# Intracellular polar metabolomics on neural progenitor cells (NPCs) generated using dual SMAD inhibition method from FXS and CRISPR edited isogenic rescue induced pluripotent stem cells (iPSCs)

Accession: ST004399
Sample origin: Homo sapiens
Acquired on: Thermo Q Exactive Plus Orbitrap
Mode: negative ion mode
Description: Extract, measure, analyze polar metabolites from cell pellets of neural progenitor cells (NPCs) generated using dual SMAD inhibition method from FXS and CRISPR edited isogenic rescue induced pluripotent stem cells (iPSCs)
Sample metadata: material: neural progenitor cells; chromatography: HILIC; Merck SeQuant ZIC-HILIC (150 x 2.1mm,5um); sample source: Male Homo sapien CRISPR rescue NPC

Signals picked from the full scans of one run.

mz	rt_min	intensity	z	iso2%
218.112	4.42	3.6e5	-	-
254.080	4.42	1.4e5	-	-
221.110	4.42	7.6e4	-	-
322.077	4.45	3.6e5	1	-
108.019	4.47	8.5e5	-	-
177.077	4.47	7.2e5	-	-
110.035	4.47	7.1e5	-	-
172.062	4.47	6.7e5	-	-
459.197	4.47	6.0e5	1	-
213.089	4.47	5.9e5	-	-
135.030	4.47	5.0e5	-	-
138.066	4.47	4.9e5	-	-
240.085	4.47	4.5e5	-	-
76.003	4.47	4.5e5	-	-
164.046	4.47	4.3e5	-	-
225.089	4.47	4.2e5	-	-
158.046	4.47	4.0e5	-	-
111.055	4.47	3.9e5	-	-
94.003	4.47	3.8e5	-	-
97.039	4.47	3.7e5	-	-
228.089	4.47	3.7e5	-	-
116.024	4.47	3.6e5	-	-
165.077	4.47	3.6e5	-	-
120.019	4.47	3.3e5	-	-
135.066	4.47	3.3e5	-	-
156.056	4.47	3.2e5	-	-
152.045	4.47	3.2e5	-	-
162.078	4.47	3.2e5	-	-
200.057	4.47	3.1e5	-	-
174.066	4.47	3.1e5	-	-
204.088	4.47	3.0e5	-	-
166.061	4.47	2.9e5	-	-
138.030	4.47	2.9e5	-	-
148.062	4.47	2.9e5	-	-
147.030	4.47	2.6e5	-	-
191.093	4.47	2.6e5	-	-
211.073	4.47	2.5e5	-	-
188.093	4.47	2.4e5	-	-
104.024	4.47	2.4e5	-	-
169.051	4.47	2.3e5	-	-
